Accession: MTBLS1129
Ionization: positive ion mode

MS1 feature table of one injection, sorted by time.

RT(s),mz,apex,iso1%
202,641.249,4.3e3,96
202,998.691,3.9e3,-
202,792.059,2.9e3,120
203,231.907,4.3e3,-
203,998.815,3.7e3,-
203,998.622,3.3e3,-
203,726.916,5.5e3,-
203,727.167,5.1e3,-
203,726.664,3.3e3,-
204,991.372,1.8e4,-
204,655.958,3.1e3,-
204,933.298,9.2e3,-
204,857.367,8.0e3,28
204,532.144,3.6e3,-
204,335.175,2.9e3,-
204,991.126,2.0e4,-
204,463.143,1.5e4,17
204,377.183,1.4e4,16
204,509.139,1.3e4,22
204,447.387,1.3e4,-
204,126.128,1.1e4,-
204,881.115,8.7e3,-
204,855.372,8.7e3,-
204,427.668,5.8e3,-
204,389.209,5.8e3,-
204,526.129,5.5e3,-
204,656.348,3.0e3,-
205,933.065,2.0e4,-
205,933.179,1.6e4,-
205,991.622,6.7e3,-
205,268.087,3.1e3,-
205,655.341,2.7e3,-
205,881.453,6.5e3,-
205,922.504,2.8e3,-
206,203.063,9.5e3,13
206,388.192,8.3e3,45
206,705.307,2.9e3,-
206,842.600,5.0e3,-
206,873.942,4.3e3,88
206,842.802,4.1e3,-
206,805.582,3.0e3,-
207,842.998,3.5e3,-
207,126.989,3.2e3,-
207,411.376,1.6e4,-
207,397.175,8.8e3,19
207,363.167,8.4e3,-
207,365.164,2.7e3,-
207,615.698,5.3e3,-
207,615.901,4.6e3,-
207,752.901,3.1e3,95
207,765.373,2.9e3,-
208,239.969,5.7e3,-
208,616.100,3.3e3,-
208,615.502,2.8e3,-
208,775.426,6.1e3,-
208,723.864,4.8e3,-
208,573.278,3.5e3,60
208,769.694,3.3e3,-
209,996.556,5.3e3,-
209,996.776,4.2e3,-
209,996.888,3.7e3,-
209,395.172,2.8e3,-
209,996.443,5.0e3,-
209,881.226,4.3e3,-
209,229.142,3.8e3,-
209,996.330,3.7e3,120
209,720.790,3.2e3,-
209,775.711,3.2e3,-
209,304.247,6.9e3,19
210,199.188,3.8e3,-
210,331.208,6.9e3,19
210,218.974,3.1e3,-
211,98.983,2.8e3,-
211,231.908,8.3e3,-
211,273.955,7.8e3,-
211,280.098,7.0e3,-
211,101.950,6.9e3,-
211,272.933,7.2e3,-
211,239.969,6.3e3,-
211,126.993,3.9e3,-
212,763.428,5.2e3,94
212,620.252,6.9e3,60
212,882.893,6.6e3,87
213,171.149,1.2e4,11
213,601.578,5.3e3,94
213,679.357,4.0e3,-
213,687.132,3.4e3,-
213,686.933,3.7e3,-
213,687.335,3.2e3,-
213,465.890,2.9e3,83
213,543.776,3.0e3,99
214,678.576,1.4e4,-
214,847.960,1.1e4,57
214,678.971,8.9e3,-
214,678.371,7.5e3,-
214,679.176,4.1e3,-
214,686.359,3.7e3,-
214,725.027,2.9e3,96
214,678.771,1.2e4,-
214,648.767,8.7e3,62
214,847.705,5.4e3,166
214,629.790,3.6e3,66
214,686.163,3.6e3,-
214,779.397,5.8e3,122
214,590.280,2.8e3,-
214,590.081,2.9e3,-
215,815.426,4.3e3,-
215,209.201,2.8e3,-
215,761.592,2.7e3,-
216,489.556,9.4e3,79
216,367.419,3.2e3,-
216,896.860,2.9e3,-
216,815.880,2.7e3,-
216,725.844,1.2e4,71
216,733.828,1.0e4,77
216,471.581,9.0e3,79
216,272.936,6.7e3,-
216,736.833,6.3e3,84
216,737.346,4.9e3,-
216,484.226,3.8e3,66
216,563.809,3.7e3,61
216,970.424,3.5e3,51
216,970.912,2.8e3,63
216,728.856,2.8e3,112
216,717.865,6.2e3,106
216,998.502,5.8e3,-
216,236.168,5.1e3,-
216,832.091,4.2e3,65
216,832.413,3.5e3,-
216,998.695,3.1e3,-
216,831.913,2.9e3,174
217,607.553,4.1e3,-
217,998.297,3.8e3,-
217,607.298,2.9e3,120
217,149.060,1.1e4,-
217,875.001,3.0e3,-
217,430.331,5.0e3,28
217,231.907,4.7e3,-
217,295.049,3.7e3,-
217,257.979,3.3e3,-
217,217.104,2.9e3,-
217,168.028,2.8e3,-
218,234.081,7.1e3,-
218,655.811,4.4e3,-
218,524.853,4.4e3,-
218,525.453,2.9e3,-
218,861.427,1.0e4,143
218,525.052,5.6e3,-
218,525.250,4.4e3,-
218,656.058,6.5e3,47
218,312.153,3.9e3,-
219,371.265,5.2e3,-
219,236.999,4.2e3,-
219,456.188,3.3e3,-
219,768.421,7.7e3,-
219,921.906,7.2e3,-
219,922.099,5.8e3,-
219,921.696,5.3e3,-
219,922.303,5.0e3,-
219,768.753,4.9e3,-
219,177.952,3.9e3,-
219,234.203,3.4e3,-
219,922.506,3.2e3,-
219,331.203,8.1e3,-
219,768.253,5.6e3,132
219,725.551,2.8e3,-
219,282.907,2.7e3,-
220,126.989,4.0e3,-
220,703.573,7.0e3,42
220,169.046,3.0e3,-
221,737.235,1.1e4,120
221,885.082,9.5e3,-
221,737.735,9.3e3,-
221,737.063,5.8e3,38
221,298.043,3.5e3,-
221,147.035,3.4e3,-
221,892.473,2.9e3,-
221,892.067,2.8e3,-
221,737.400,1.6e4,-
221,884.680,1.5e4,-
221,884.881,1.3e4,-
221,884.480,1.2e4,19
221,342.079,7.9e3,22
221,272.933,7.4e3,-
221,231.907,5.1e3,-
221,884.278,5.0e3,-
221,885.277,4.6e3,-
221,185.115,3.7e3,-
221,743.726,3.7e3,-
221,892.276,3.1e3,-
221,743.559,3.0e3,115
222,279.092,6.9e3,-
222,255.010,2.8e3,-
222,218.974,3.1e3,-
222,726.894,3.0e3,-
223,73.532,2.8e3,-
224,814.637,3.1e3,-
225,278.027,2.8e3,-
225,337.225,1.3e4,23
225,326.084,2.0e4,17
